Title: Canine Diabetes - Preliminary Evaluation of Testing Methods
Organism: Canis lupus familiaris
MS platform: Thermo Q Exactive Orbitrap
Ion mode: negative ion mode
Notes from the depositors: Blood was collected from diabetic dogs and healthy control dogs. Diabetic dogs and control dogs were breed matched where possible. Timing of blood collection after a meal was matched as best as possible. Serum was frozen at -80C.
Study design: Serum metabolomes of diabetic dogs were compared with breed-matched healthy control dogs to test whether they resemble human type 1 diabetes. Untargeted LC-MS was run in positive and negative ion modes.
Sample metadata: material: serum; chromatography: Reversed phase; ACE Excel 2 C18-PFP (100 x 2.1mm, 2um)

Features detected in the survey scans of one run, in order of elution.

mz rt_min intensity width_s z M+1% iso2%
98.9389 14.59 2.1e5 27 - - -
117.0606 14.59 8.4e4 1 - - -
107.0441 14.62 1.1e5 5 - - -
163.0625 14.62 9.2e4 7 - - -
559.3370 14.63 1.3e5 5 - - -
636.3493 14.64 5.1e5 5 1 34 9
203.9392 14.64 8.5e4 5 - - -
560.3305 14.64 1.6e5 5 1 32 -
508.3343 14.64 1.6e5 4 1 30 -
708.2801 14.64 1.1e5 6 - - -
716.2917 14.64 8.9e4 5 1 41 47
558.3331 14.64 4.3e5 5 - - -
571.3706 14.64 1.3e5 4 1 15 -
80.9743 14.64 9.3e4 104 - - -
205.9661 14.67 7.5e4 8 - - -
117.0606 14.68 8.4e4 2 - - -
134.0359 14.72 9.2e4 3 - - -
148.0516 14.72 8.9e4 1 - - -
132.0565 14.72 8.7e4 2 - - -
116.9619 14.72 1.4e5 21 - - -
299.2589 14.72 1.1e5 3 1 18 -
594.3778 14.73 1.0e5 4 1 35 -
93.0073 14.74 7.9e4 38 - - -
99.9254 14.79 3.3e5 8 - - -
223.0278 14.81 7.6e4 3 1 11 -
98.9389 14.81 2.0e5 5 - - -
165.0407 14.81 1.7e5 3 - - -
509.1240 14.81 7.8e4 49 - - -
116.9620 14.82 1.5e5 24 - - -
240.0594 14.82 1.2e5 3 - - -
112.9986 14.82 1.1e5 9 - - -
538.1269 14.82 7.6e4 67 - - -
117.0607 14.83 8.7e4 1 - - -
345.1857 14.83 8.8e4 2 1 28 -
116.8947 14.83 1.5e5 18 - - -
894.5478 14.84 1.7e5 72 - - -
130.0410 14.85 1.5e5 4 - - -
122.0360 14.85 1.2e5 1 - - -
136.0514 14.85 1.0e5 2 - - -
163.0625 14.85 9.1e4 2 - - -
124.0516 14.85 9.0e4 3 - - -
133.0519 14.85 8.3e4 2 - - -
157.0517 14.85 7.5e4 3 - - -
339.1995 14.87 1.1e5 21 - - -
117.0607 14.87 8.2e4 1 - - -
99.9253 14.87 3.2e5 2 - - -
636.3901 14.88 9.2e4 3 1 36 -
98.9389 14.90 1.9e5 2 - - -
99.9253 14.90 3.1e5 2 - - -
117.0618 14.91 7.7e4 1 - - -
816.5305 14.94 1.1e5 68 - - -
109.0406 14.95 2.6e5 4 - - -
899.4946 14.95 2.0e5 71 - - -
107.0441 14.95 1.3e5 4 - - -
205.9662 14.95 7.7e4 7 - - -
831.5950 14.95 4.1e5 125 - - -
92.0250 14.95 2.4e5 53 - - -
850.5605 14.97 1.3e5 119 - - -
155.8656 14.97 1.1e5 47 - - -
99.9253 14.98 3.3e5 5 - - -
153.8684 14.98 1.8e5 46 - - -
197.8078 14.98 8.1e4 15 - - -
454.9202 14.99 7.4e4 2 - - -
450.9264 14.99 5.5e5 2 1 13 66
212.9107 15.00 1.1e5 48 - - -
99.9254 15.02 3.2e5 4 - - -
898.4917 15.02 3.2e5 72 - - -
895.5512 15.02 9.0e4 69 - - -
92.0250 15.02 2.3e5 4 - - -
856.6056 15.03 1.1e5 68 - - -
112.9987 15.04 1.1e5 43 - - -
271.2277 15.09 1.5e5 3 1 19 -
99.9253 15.10 3.1e5 2 - - -
99.9253 15.12 3.2e5 2 - - -
116.7947 15.12 1.2e5 2 - - -
269.2120 15.12 8.0e4 2 1 25 -
117.0606 15.13 1.4e5 3 1 13 -
98.9389 15.13 2.0e5 17 - - -
116.7984 15.13 8.5e4 3 - - -
116.8948 15.15 1.6e5 27 - - -
902.5213 15.17 1.0e5 70 - - -
117.0595 15.19 9.9e4 3 1 9 -
117.0607 15.21 1.2e5 2 - - -
116.7950 15.21 9.3e4 3 - - -
582.3776 15.22 7.8e4 5 1 30 -
925.5088 15.22 8.2e4 72 - - -
832.6034 15.23 2.7e5 118 - - -
853.5794 15.24 5.4e5 155 - - -
854.5861 15.26 2.6e5 119 - - -
99.9253 15.26 3.6e5 11 - - -
98.9389 15.28 2.1e5 5 - - -
117.0599 15.28 1.2e5 2 - - -
116.7987 15.28 7.3e4 3 - - -
924.5066 15.29 1.2e5 78 - - -
91.0297 15.29 1.0e5 27 - - -
855.5914 15.29 9.1e4 122 - - -
117.0601 15.31 1.1e5 2 - - -
83.0245 15.32 4.2e5 3 - - -
116.7954 15.33 1.1e5 2 - - -
99.9253 15.36 3.5e5 3 - - -
